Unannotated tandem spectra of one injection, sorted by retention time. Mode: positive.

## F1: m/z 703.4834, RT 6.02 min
(143.0446 76)
(147.0919 15)
(155.0822 24)
(183.1164 58)
(207.0827 18)
(215.1444 14)
(223.1513 100)
(251.1134 26)
(263.1852 30)
(373.2655 17)

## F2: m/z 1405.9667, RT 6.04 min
(143.0449 50)
(183.1158 41)
(223.1515 100)
(251.1128 31)
(263.1869 30)
(339.2394 23)
(569.3795 32)
(601.4087 28)
(619.4130 28)
(705.4795 43)

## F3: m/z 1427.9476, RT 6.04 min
(224.1563 5)
(263.1863 7)
(725.4121 11)
(726.4168 4)
(727.4633 5)
(1364.8986 4)
(1423.9381 6)
(1424.9252 14)
(1425.9386 8)
(1427.9468 100)

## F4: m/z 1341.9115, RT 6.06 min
(183.1163 29)
(223.1518 100)
(251.1107 22)
(263.1847 65)
(269.1239 47)
(569.3824 21)
(587.3911 38)
(619.4197 38)
(637.4335 25)
(687.4692 29)

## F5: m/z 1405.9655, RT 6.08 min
(143.0450 47)
(183.1154 29)
(223.1509 100)
(251.1130 27)
(263.1854 45)
(583.3993 31)
(601.4080 43)
(633.4369 45)
(705.4780 77)
(706.4805 38)

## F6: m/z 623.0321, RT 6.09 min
(393.9630 18)
(413.9705 12)
(415.9660 11)
(455.9832 16)
(475.9883 18)
(477.9852 30)
(540.0037 83)
(541.0062 11)
(558.0148 28)
(623.0322 100)

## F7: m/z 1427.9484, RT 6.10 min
(513.3335 1)
(667.4462 1)
(722.4543 1)
(722.9609 1)
(723.4653 3)
(727.4619 5)
(728.4713 2)
(1424.9175 1)
(1425.9220 1)
(1427.9474 100)

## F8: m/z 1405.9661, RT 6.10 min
(143.0441 57)
(183.1168 34)
(223.1522 100)
(251.1117 32)
(263.1855 54)
(267.2157 34)
(601.4097 41)
(633.4352 38)
(705.4804 69)
(706.4819 29)

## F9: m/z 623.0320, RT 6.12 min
(331.9428 11)
(393.9626 18)
(413.9706 10)
(415.9653 11)
(455.9819 18)
(475.9904 18)
(477.9845 29)
(540.0038 81)
(558.0154 28)
(623.0322 100)

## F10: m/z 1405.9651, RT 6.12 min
(143.0445 46)
(223.1501 100)
(263.1860 52)
(265.1303 29)
(419.2738 23)
(601.4094 36)
(619.4236 23)
(633.4307 31)
(705.4791 52)
(706.4827 31)

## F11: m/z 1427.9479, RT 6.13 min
(183.1186 2)
(223.1524 5)
(629.4188 2)
(667.4258 2)
(723.4675 5)
(724.4734 3)
(727.4609 7)
(1424.9017 2)
(1425.9111 3)
(1427.9486 100)

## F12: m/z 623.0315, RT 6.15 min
(331.9424 11)
(393.9635 21)
(413.9696 12)
(415.9675 11)
(455.9820 17)
(475.9899 21)
(477.9847 36)
(540.0037 94)
(558.0156 28)
(623.0314 100)

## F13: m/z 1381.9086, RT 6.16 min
(183.1162 2)
(223.1492 7)
(263.1500 2)
(263.1872 3)
(271.1921 3)
(287.1861 2)
(368.2874 2)
(645.4341 2)
(1379.8989 4)
(1381.9044 100)

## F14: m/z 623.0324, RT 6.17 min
(393.9627 19)
(413.9707 12)
(415.9657 12)
(455.9830 15)
(475.9903 20)
(477.9852 31)
(540.0043 83)
(558.0140 26)
(620.4424 12)
(623.0316 100)

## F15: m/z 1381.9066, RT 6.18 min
(223.1538 2)
(245.1719 1)
(289.2004 1)
(369.2973 1)
(646.4208 1)
(647.4386 1)
(709.4482 1)
(1155.7223 1)
(1379.8964 2)
(1381.9075 100)

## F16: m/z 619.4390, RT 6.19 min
(331.9425 6)
(393.9629 13)
(413.9714 8)
(415.9666 11)
(455.9816 15)
(475.9905 14)
(477.9857 24)
(540.0046 73)
(558.0140 22)
(619.4398 100)

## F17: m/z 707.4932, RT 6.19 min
(107.0540 5)
(109.0714 7)
(139.0847 4)
(183.1180 9)
(191.1230 4)
(224.1549 5)
(311.2433 6)
(351.1083 5)
(385.1741 6)
(707.4955 100)

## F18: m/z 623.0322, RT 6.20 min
(393.9633 18)
(455.9834 18)
(475.9894 20)
(477.9855 31)
(540.0038 89)
(541.0061 12)
(558.0156 26)
(619.4393 24)
(620.4430 33)
(623.0315 100)

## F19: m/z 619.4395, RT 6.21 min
(331.9426 11)
(393.9630 22)
(413.9707 15)
(415.9653 14)
(455.9818 20)
(475.9885 22)
(477.9844 42)
(540.0037 99)
(558.0148 32)
(619.4390 100)

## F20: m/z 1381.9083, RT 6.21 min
(226.9381 1)
(263.1855 1)
(273.1913 1)
(633.4324 1)
(637.4398 1)
(709.4570 2)
(846.0252 1)
(909.5425 1)
(1379.9424 1)
(1381.9034 100)

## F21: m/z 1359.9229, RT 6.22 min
(223.1512 100)
(263.1851 46)
(269.1234 31)
(333.1942 22)
(587.3961 43)
(588.3924 20)
(605.4052 25)
(619.4198 41)
(637.4265 20)
(655.4387 19)

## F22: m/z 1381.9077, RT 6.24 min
(223.1510 2)
(269.1224 1)
(341.1642 1)
(669.4700 1)
(695.4467 1)
(699.4366 2)
(699.9431 1)
(1155.6997 1)
(1379.8827 3)
(1381.9062 100)

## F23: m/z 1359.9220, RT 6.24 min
(223.1510 100)
(263.1860 39)
(269.1251 18)
(333.1940 20)
(569.3821 17)
(587.3941 29)
(605.4047 18)
(619.4188 28)
(637.4280 18)
(655.4413 18)

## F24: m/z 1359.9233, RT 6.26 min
(223.1514 100)
(263.1850 37)
(269.1251 22)
(569.3799 20)
(587.3944 34)
(588.3939 16)
(605.4064 18)
(619.4240 31)
(620.4246 17)
(637.4290 17)

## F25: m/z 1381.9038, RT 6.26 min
(223.1523 2)
(263.1836 1)
(267.2184 1)
(495.3240 1)
(587.4005 1)
(699.4355 2)
(699.9433 1)
(1378.9012 1)
(1379.8936 2)
(1381.9067 100)

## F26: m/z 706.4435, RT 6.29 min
(183.1171 23)
(223.1521 27)
(282.1541 15)
(290.1694 15)
(363.2014 13)
(364.2723 12)
(397.1463 30)
(479.2635 19)
(564.3203 13)
(706.4437 100)

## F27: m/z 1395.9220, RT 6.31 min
(223.1481 1)
(495.3283 2)
(709.4509 2)
(710.4600 1)
(1111.6892 1)
(1391.9352 1)
(1392.8937 1)
(1393.8958 2)
(1395.9230 100)

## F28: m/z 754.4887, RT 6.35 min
(145.0754 31)
(155.0822 50)
(183.1170 90)
(223.1518 100)
(249.1694 80)
(291.1445 28)
(359.2497 36)
(563.3687 42)
(581.3824 27)
(631.4233 34)

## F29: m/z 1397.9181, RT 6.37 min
(223.1513 1)
(709.4520 1)
(1393.8921 1)
(1394.9138 1)
(1395.9207 32)
(1397.9175 100)

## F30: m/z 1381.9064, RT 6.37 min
(125.0667 1)
(129.0635 1)
(155.0807 1)
(223.1513 2)
(224.1565 1)
(263.1871 2)
(646.4424 1)
(1378.8934 1)
(1379.8882 7)
(1381.9053 100)

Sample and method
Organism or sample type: Rivulariaceae (cyanobacteria)
Instrument: maXis
Method: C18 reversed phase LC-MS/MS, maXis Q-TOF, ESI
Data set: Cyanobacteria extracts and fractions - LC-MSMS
